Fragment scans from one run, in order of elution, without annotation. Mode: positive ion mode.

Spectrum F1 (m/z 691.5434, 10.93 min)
m/z = 691.5438 abundance = 100
m/z = 689.6166 abundance = 1
m/z = 689.5150 abundance = 1
m/z = 633.5576 abundance = 2
m/z = 632.5541 abundance = 7
m/z = 606.5316 abundance = 1
m/z = 603.5170 abundance = 1
m/z = 577.4512 abundance = 2
m/z = 575.4579 abundance = 1
m/z = 311.2929 abundance = 2
m/z = 280.2610 abundance = 1
m/z = 270.2487 abundance = 1
m/z = 269.2471 abundance = 4
m/z = 241.2144 abundance = 2

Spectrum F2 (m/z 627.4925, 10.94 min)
m/z = 627.4906 abundance = 100
m/z = 625.5305 abundance = 29
m/z = 625.4756 abundance = 4
m/z = 625.3575 abundance = 6
m/z = 625.3093 abundance = 7
m/z = 624.5143 abundance = 12
m/z = 624.3025 abundance = 3
m/z = 565.4603 abundance = 3
m/z = 562.5140 abundance = 4
m/z = 387.2971 abundance = 11
m/z = 355.0674 abundance = 5
m/z = 280.2644 abundance = 3

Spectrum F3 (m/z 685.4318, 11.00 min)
m/z = 685.4304 abundance = 100

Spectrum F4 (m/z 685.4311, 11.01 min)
m/z = 685.4309 abundance = 100

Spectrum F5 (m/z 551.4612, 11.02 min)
m/z = 551.4606 abundance = 100
m/z = 534.5203 abundance = 3
m/z = 283.2833 abundance = 3
m/z = 282.2776 abundance = 15
m/z = 278.2835 abundance = 9
m/z = 268.2622 abundance = 6
m/z = 266.2794 abundance = 3
m/z = 265.2710 abundance = 12
m/z = 264.2679 abundance = 78
m/z = 252.2688 abundance = 11
m/z = 251.2560 abundance = 4
m/z = 250.2514 abundance = 20
m/z = 238.2573 abundance = 2
m/z = 236.2370 abundance = 3

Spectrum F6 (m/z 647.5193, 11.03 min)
m/z = 647.5181 abundance = 100
m/z = 645.9487 abundance = 5
m/z = 645.5969 abundance = 3
m/z = 645.4601 abundance = 6
m/z = 644.5959 abundance = 8
m/z = 591.4922 abundance = 4
m/z = 562.4998 abundance = 5
m/z = 367.2834 abundance = 3
m/z = 269.2456 abundance = 14
m/z = 255.2297 abundance = 3

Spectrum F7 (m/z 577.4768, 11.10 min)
m/z = 577.4771 abundance = 100
m/z = 575.5103 abundance = 1
m/z = 575.4069 abundance = 2
m/z = 574.5124 abundance = 1
m/z = 262.2520 abundance = 1
m/z = 215.0893 abundance = 1

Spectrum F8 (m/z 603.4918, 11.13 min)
m/z = 603.4935 abundance = 100
m/z = 601.5242 abundance = 4
m/z = 601.4871 abundance = 3
m/z = 601.3950 abundance = 2
m/z = 600.5528 abundance = 2
m/z = 590.5108 abundance = 7
m/z = 589.5076 abundance = 29
m/z = 571.4974 abundance = 8
m/z = 559.5037 abundance = 11
m/z = 325.2663 abundance = 2
m/z = 311.1454 abundance = 1
m/z = 269.2466 abundance = 16
m/z = 255.2281 abundance = 2
m/z = 181.0848 abundance = 1

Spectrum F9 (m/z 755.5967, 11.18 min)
m/z = 755.5959 abundance = 100
m/z = 285.2677 abundance = 1
m/z = 284.2614 abundance = 1
m/z = 283.2617 abundance = 1

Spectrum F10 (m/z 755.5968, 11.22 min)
m/z = 755.5953 abundance = 100
m/z = 753.6388 abundance = 2
m/z = 752.5785 abundance = 2
m/z = 642.5084 abundance = 3
m/z = 641.5068 abundance = 7
m/z = 616.5010 abundance = 2
m/z = 589.4817 abundance = 4
m/z = 377.2057 abundance = 2
m/z = 311.2923 abundance = 5
m/z = 284.2629 abundance = 2
m/z = 283.2613 abundance = 11
m/z = 263.1299 abundance = 1
m/z = 209.0820 abundance = 2

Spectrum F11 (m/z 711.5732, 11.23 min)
m/z = 711.5715 abundance = 100
m/z = 642.5186 abundance = 1
m/z = 641.5117 abundance = 1
m/z = 589.4778 abundance = 1
m/z = 283.2635 abundance = 1

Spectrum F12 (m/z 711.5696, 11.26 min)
m/z = 711.5698 abundance = 100
m/z = 650.5641 abundance = 1
m/z = 283.2639 abundance = 1

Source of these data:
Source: Homo sapiens
Mass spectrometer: maXis
Extract: methanol
Time: time point 2
Treatment: after tooth brushing
Material: saliva
Study: SEED - Saliva Metabolomics
